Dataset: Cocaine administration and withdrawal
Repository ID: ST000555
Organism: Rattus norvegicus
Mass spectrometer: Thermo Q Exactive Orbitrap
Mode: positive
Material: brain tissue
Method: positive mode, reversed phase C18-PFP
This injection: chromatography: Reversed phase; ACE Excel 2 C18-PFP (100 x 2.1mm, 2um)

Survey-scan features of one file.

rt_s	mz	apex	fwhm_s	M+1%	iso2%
254	816.3	2.4e4	3	-	-
254	504.5	2.2e4	3	-	-
255	510.1	8.6e4	2	30	-
255	497.1	6.1e4	3	-	-
255	753.6	5.3e4	3	-	-
255	503.7	3.5e4	3	-	-
255	272.1	2.7e4	7	-	-
255	502.7	6.2e4	3	-	-
255	491.3	4.8e4	3	34	-
255	368.3	3.1e4	8	-	-
255	754.1	2.8e4	3	-	-
256	506.1	7.3e4	2	-	-
256	517.4	7.3e4	2	54	-
256	511.5	4.9e4	3	40	-
256	323.4	4.8e4	3	-	-
256	512.2	4.4e4	3	37	-
256	268.8	2.9e4	4	-	-
256	519.2	2.4e4	2	-	-
257	178.1	2.4e4	10	-	-
257	240.1	2.4e4	5	-	-
257	307.2	6.8e4	3	34	-
257	324.0	4.3e4	3	-	-
257	852.5	3.9e4	3	-	-
257	758.6	3.8e4	3	-	-
257	781.4	3.1e4	2	-	-
257	997.2	2.7e4	2	-	-
257	204.8	9.9e4	19	-	-
257	539.4	9.3e4	3	26	-
257	532.0	5.4e4	2	-	-
257	952.9	3.0e4	3	-	-
257	329.3	2.9e4	12	-	-
257	522.6	2.2e4	2	-	-
258	520.8	7.3e4	3	-	-
258	526.4	5.2e4	3	47	18
258	532.9	4.5e4	2	-	-
258	394.3	3.6e4	3	-	-
258	797.3	3.3e4	3	-	-
258	533.5	2.9e4	3	-	-
258	534.6	2.5e4	4	-	-
258	546.6	4.3e4	2	-	-
258	903.1	4.0e4	4	-	-
258	961.1	2.7e4	3	88	-
259	552.2	9.3e4	4	17	-
259	554.1	8.6e4	2	28	-
259	541.0	7.3e4	2	32	18
259	975.3	6.0e4	3	-	-
259	800.3	3.4e4	2	-	-
259	991.2	2.8e4	3	-	-
259	946.6	2.5e4	3	-	-
259	962.9	2.5e4	2	36	-
259	820.0	2.3e4	3	-	-
259	535.4	6.2e4	3	26	-
259	819.4	5.0e4	2	-	-
259	876.9	4.9e4	2	-	-
259	795.2	3.9e4	2	-	-
259	903.7	3.9e4	3	-	-
259	808.8	3.1e4	3	-	-
259	301.0	2.3e4	7	-	-
260	889.4	2.7e4	3	-	-
260	993.7	2.4e4	3	-	-
260	561.5	7.1e4	2	-	-
260	555.8	7.0e4	2	20	16
260	550.2	5.9e4	3	-	-
260	562.5	5.6e4	3	31	-
260	843.0	4.5e4	2	-	-
260	117.2	3.2e4	21	-	-
260	445.2	2.5e4	4	-	-
260	563.9	2.4e4	3	-	-
260	841.5	2.2e4	2	-	-
260	840.0	2.3e4	3	-	-
260	956.0	2.2e4	5	-	-
261	564.7	7.4e4	3	-	-
261	570.4	5.4e4	3	34	-
261	174.2	3.8e4	44	-	-
261	864.7	3.8e4	2	-	-
261	913.4	3.6e4	3	-	-
261	222.2	3.4e4	19	-	-
261	442.1	2.3e4	2	46	-
261	576.2	9.1e4	3	-	-
261	583.5	7.3e4	2	24	-
261	577.2	5.6e4	2	36	-
261	231.0	5.3e4	3	-	-
261	571.0	3.3e4	3	43	-
261	980.4	2.4e4	2	-	-
262	242.0	7.5e4	2	-	-
262	906.9	3.4e4	1	-	-
262	214.1	2.5e4	8	-	-
262	978.7	2.4e4	3	-	-
262	441.1	2.2e4	3	-	-
262	591.6	4.9e4	2	-	-
262	175.0	4.9e4	57	-	-
262	452.4	4.7e4	3	-	-
262	597.1	4.6e4	3	-	-
262	453.2	2.6e4	3	-	-
262	282.5	2.4e4	11	-	-
263	590.7	6.1e4	2	-	-
263	585.2	5.9e4	3	44	-
263	579.4	5.7e4	2	24	-
263	598.2	4.8e4	3	48	-
263	330.0	4.2e4	4	-	-
263	464.4	2.7e4	5	-	-
263	454.3	8.8e4	6	35	-
263	594.0	3.5e4	3	-	-
263	449.9	2.5e4	2	-	-
263	354.3	2.3e4	4	-	-
263	605.5	5.2e4	3	-	-
263	599.8	4.9e4	2	-	-
263	463.0	4.5e4	2	-	-
263	464.1	3.6e4	3	-	-
263	606.6	3.5e4	2	-	-
263	219.1	2.4e4	36	-	-
264	967.9	4.0e4	4	-	-
264	612.9	3.8e4	2	-	-
264	625.9	9.7e4	2	-	-
264	474.0	6.3e4	2	-	-
264	627.5	5.7e4	2	-	-
264	608.8	5.7e4	2	-	-
264	620.1	5.4e4	4	39	-
264	475.1	4.8e4	2	48	-
264	614.3	4.4e4	2	58	-
264	941.4	4.2e4	2	-	-
264	192.1	3.0e4	7	-	-
264	907.5	2.9e4	1	-	-
264	461.2	2.3e4	3	-	-
265	206.9	7.3e4	28	-	-
265	467.5	2.4e4	4	-	-
265	928.7	2.3e4	2	-	-
265	641.0	9.0e4	3	53	-
265	486.2	8.4e4	4	29	-
265	484.9	7.2e4	1	-	-
265	640.5	5.6e4	3	-	-
265	990.0	5.3e4	3	-	-
265	634.5	4.2e4	2	59	-
265	629.3	3.4e4	3	-	-
265	951.8	2.9e4	3	-	-
265	480.8	2.6e4	4	-	-
265	623.4	2.5e4	3	-	-
266	812.4	3.6e4	3	-	-
266	481.9	3.1e4	3	-	-
266	472.4	2.6e4	3	-	-
266	642.5	2.3e4	2	-	-
266	656.9	3.7e4	3	-	-
266	483.0	3.7e4	2	47	-
266	655.7	3.7e4	3	-	-
266	478.9	3.1e4	3	-	-
266	628.9	2.5e4	2	-	-
266	200.9	8.1e4	36	-	-
266	655.2	5.7e4	3	-	-
266	290.2	5.1e4	3	-	-
266	495.9	5.1e4	3	-	-
266	497.1	3.6e4	2	-	-
266	291.2	3.2e4	3	-	-
266	498.9	2.6e4	3	-	-
266	289.1	2.5e4	4	-	-
266	643.7	2.4e4	3	-	-
266	650.4	2.4e4	3	-	-
267	508.3	6.2e4	2	33	-
267	671.6	3.5e4	1	-	-
267	498.1	3.5e4	2	-	-
267	502.9	3.4e4	3	-	-
267	658.4	3.2e4	3	-	-
267	283.2	3.2e4	4	-	-
267	489.9	3.0e4	4	-	-
267	494.4	2.8e4	3	-	-
267	652.5	2.4e4	3	-	-
267	513.0	2.4e4	3	-	-
267	506.9	9.1e4	2	-	-
267	669.8	7.5e4	2	-	-
267	283.9	5.7e4	3	-	-
267	285.0	2.7e4	4	-	-
268	518.0	4.7e4	3	-	-
268	519.1	4.6e4	2	-	-
268	513.5	3.8e4	3	-	-
268	970.6	3.3e4	3	-	-
268	464.4	2.7e4	3	-	-
268	366.7	2.3e4	4	-	-
268	387.2	2.2e4	4	-	-
268	449.1	7.2e4	3	-	-
268	255.1	7.1e4	3	-	-
268	517.4	3.9e4	3	-	-
268	470.7	3.4e4	2	-	-
268	500.9	3.1e4	3	-	-
268	390.4	2.6e4	3	-	-
268	493.5	2.5e4	3	-	-
268	347.0	2.5e4	3	-	-
268	673.2	2.1e4	2	-	-
269	449.8	8.3e4	2	43	24
269	915.7	4.6e4	3	-	-
269	518.2	4.2e4	3	-	-
269	232.2	4.0e4	4	-	-
269	926.3	3.8e4	3	-	-
269	389.4	3.6e4	4	-	-
269	512.2	3.5e4	3	-	-
269	521.0	3.1e4	3	49	-
269	678.7	3.0e4	2	56	-
269	999.3	2.7e4	3	-	-
269	946.3	2.2e4	3	-	-
269	528.9	7.1e4	2	-	-
269	231.2	7.1e4	2	-	-
269	433.3	5.8e4	2	47	24
269	258.1	4.9e4	3	-	-
269	530.1	4.7e4	2	-	-
269	524.9	4.6e4	2	36	-
269	699.2	4.5e4	2	-	-
269	268.1	4.1e4	4	-	-
269	992.5	4.0e4	6	-	-
269	980.9	3.7e4	5	-	-
269	340.1	3.4e4	2	-	-
269	317.1	3.3e4	2	-	-
269	268.8	3.2e4	6	-	-
269	520.4	2.9e4	2	-	-
269	432.5	2.7e4	4	-	-
269	905.9	2.5e4	2	-	-
269	913.4	2.3e4	2	-	-
269	527.8	2.3e4	3	-	-
269	931.9	2.3e4	7	-	-
269	532.4	2.1e4	2	-	-
269	200.4	9.7e4	3	-	-
269	208.1	9.3e4	3	-	-
269	531.3	3.7e4	2	-	-
269	535.8	3.6e4	2	-	-
269	384.2	3.2e4	3	-	-
269	877.6	2.6e4	3	-	-
269	527.4	2.5e4	3	-	-
270	322.3	8.8e4	3	-	-
270	540.2	6.2e4	2	-	-
270	522.9	4.5e4	1	-	-
270	714.0	3.8e4	3	-	-
270	541.2	3.7e4	2	-	-
270	981.3	3.2e4	2	-	-
270	536.3	2.7e4	3	-	-
270	327.3	2.4e4	3	-	-
270	985.0	2.3e4	5	-	-
270	537.3	2.2e4	3	-	-
270	194.2	3.8e4	7	-	-
270	552.4	3.8e4	3	-	-
270	542.6	3.7e4	2	-	-
270	538.0	3.0e4	3	-	-
270	868.1	2.1e4	6	-	-
271	551.0	8.3e4	3	-	-
271	971.2	7.2e4	2	-	-
271	728.7	4.8e4	1	-	-
271	994.3	3.2e4	3	-	-
271	819.3	2.8e4	2	-	-
271	545.1	2.4e4	2	-	-
271	562.0	7.5e4	2	-	-
271	255.3	4.4e4	4	-	-
271	557.7	4.2e4	3	-	-
271	331.0	4.0e4	3	-	-
271	553.5	3.9e4	2	44	-
271	918.5	3.9e4	2	-	-
271	743.1	3.5e4	3	-	-
271	332.0	2.6e4	4	-	-
272	563.2	4.7e4	4	56	-
272	239.2	3.6e4	3	-	-
272	314.2	3.6e4	3	-	-
272	861.0	2.5e4	3	-	-
272	549.2	2.4e4	3	-	-
272	901.2	2.1e4	5	-	-
272	573.0	9.4e4	2	56	-
272	86.6	3.3e4	2	-	-
272	261.2	3.1e4	6	-	-
272	824.7	3.0e4	3	-	-
272	758.0	2.7e4	2	45	-
272	193.2	2.5e4	5	-	-
272	560.3	2.3e4	2	-	-
273	192.2	8.3e4	3	-	-
273	931.2	4.4e4	4	-	-
273	959.2	2.7e4	2	-	-
273	556.2	2.3e4	3	-	-
273	566.7	2.3e4	3	-	-
273	584.1	5.9e4	2	58	-
273	594.9	5.4e4	2	-	-
273	986.2	3.7e4	2	-	-
273	94.3	3.2e4	5	-	-
273	968.8	5.1e4	3	-	-
273	575.5	3.4e4	3	-	-
273	596.4	3.4e4	3	-	-
273	579.9	2.5e4	3	-	-
273	591.7	2.3e4	4	-	-
274	586.5	3.3e4	2	-	-
274	996.9	3.1e4	4	-	-
274	788.5	2.8e4	2	35	-
274	787.3	2.4e4	2	-	-
274	988.5	2.2e4	3	-	-
274	606.3	5.5e4	2	50	-
274	593.2	4.2e4	2	-	-
274	613.0	2.6e4	2	-	-
274	599.7	2.4e4	3	-	-
275	943.2	9.0e4	3	-	-
275	617.1	4.4e4	2	46	-
275	317.4	3.2e4	3	-	-
275	318.3	2.8e4	3	-	-
275	623.8	3.6e4	2	-	-
275	316.3	2.5e4	4	-	-
276	223.1	9.1e4	3	-	-
276	205.1	4.2e4	5	-	-
276	628.4	3.2e4	2	-	-
276	639.2	2.2e4	3	-	-
276	504.5	2.6e4	2	-	-
276	488.9	2.2e4	3	-	-
276	506.6	4.4e4	2	-	-
276	863.8	4.2e4	3	-	-
276	626.1	3.2e4	2	-	-
276	144.4	3.2e4	6	-	-
276	725.8	2.6e4	3	-	-
276	533.7	2.6e4	2	-	-
276	649.5	2.4e4	5	-	-
276	86.4	2.2e4	3	-	-
277	524.0	4.5e4	3	-	-
277	95.3	8.8e4	5	-	-
278	527.6	4.4e4	1	-	-
278	537.9	2.6e4	3	-	-
279	550.8	4.6e4	3	-	-
279	194.3	3.2e4	10	-	-
279	553.9	3.1e4	5	-	-
279	559.4	3.2e4	2	-	-
279	542.1	3.1e4	2	-	-
279	573.1	2.5e4	3	-	-
280	568.7	2.4e4	2	-	-
280	993.2	2.4e4	5	33	-
280	562.9	4.2e4	2	-	-
280	566.5	2.7e4	2	-	-
280	586.3	2.3e4	2	-	-
281	577.1	3.4e4	3	-	-
281	585.6	3.0e4	3	-	-
281	603.3	6.1e4	2	31	-
281	594.5	5.8e4	2	-	-
281	94.8	4.4e4	3	-	-
281	584.7	3.6e4	2	-	-
281	220.1	3.1e4	2	-	-
281	188.1	2.6e4	7	-	-
282	599.4	3.3e4	2	40	-
282	593.9	3.2e4	2	-	-
282	612.9	3.0e4	3	-	-
282	591.1	2.4e4	3	-	-
282	598.2	3.4e4	3	-	-
282	261.2	3.2e4	3	-	-
282	618.7	2.7e4	2	-	-
282	614.2	2.7e4	1	-	-
282	615.9	2.3e4	3	-	-
282	592.6	2.2e4	3	-	-
282	596.8	2.2e4	3	-	-
282	620.9	3.9e4	3	-	-
282	607.9	3.8e4	4	-	-
282	212.9	3.5e4	9	-	-
282	624.4	3.4e4	3	40	-
282	513.1	2.9e4	3	32	-
282	519.9	2.5e4	4	-	-
282	515.9	2.5e4	2	-	-
283	629.9	3.7e4	3	-	-
283	517.8	3.5e4	2	44	-
283	637.0	3.1e4	2	-	-
283	240.3	3.0e4	5	-	-
283	268.7	2.7e4	2	-	-
283	610.2	2.7e4	4	-	-
283	619.3	2.5e4	2	-	-
283	639.1	2.3e4	2	-	-
283	535.2	2.2e4	4	-	-
283	395.4	3.8e4	4	-	-
283	619.9	2.8e4	4	-	-
283	641.3	2.7e4	2	-	-
283	536.1	2.7e4	3	-	-
283	525.9	2.6e4	2	-	-
283	626.0	2.6e4	4	-	-
283	532.4	2.4e4	3	-	-
283	525.0	2.4e4	2	-	-
283	531.3	2.2e4	2	-	-
284	401.4	5.2e4	4	30	-
284	379.2	3.7e4	3	28	-
284	527.8	3.6e4	4	-	-
284	656.0	3.2e4	2	-	-
284	234.1	2.8e4	5	-	-
284	903.6	4.3e4	4	-	-
284	205.0	4.2e4	13	-	-
284	200.0	3.8e4	4	-	-
284	539.8	2.5e4	2	-	-
284	796.1	2.4e4	4	-	-
284	544.3	2.3e4	4	-	-
285	990.5	7.0e4	3	-	-
285	989.0	6.9e4	2	-	-
285	194.8	4.2e4	2	-	-
285	168.3	3.5e4	6	-	-
285	650.8	2.2e4	3	-	-
285	208.5	2.2e4	4	-	-
285	228.3	4.3e4	3	-	-
285	547.1	2.8e4	3	53	-
285	146.2	2.7e4	11	-	-
285	564.5	2.6e4	5	-	-
286	934.0	4.8e4	4	-	-
286	953.0	3.8e4	4	-	-
286	571.4	2.3e4	2	-	-
286	244.2	7.1e4	2	-	-
286	208.9	2.9e4	5	-	-
286	245.3	2.9e4	2	-	-
287	204.2	4.2e4	4	-	-
287	94.8	3.6e4	3	-	-
287	207.1	2.5e4	6	-	-
287	854.1	4.2e4	5	-	-
288	890.2	9.0e4	3	-	-
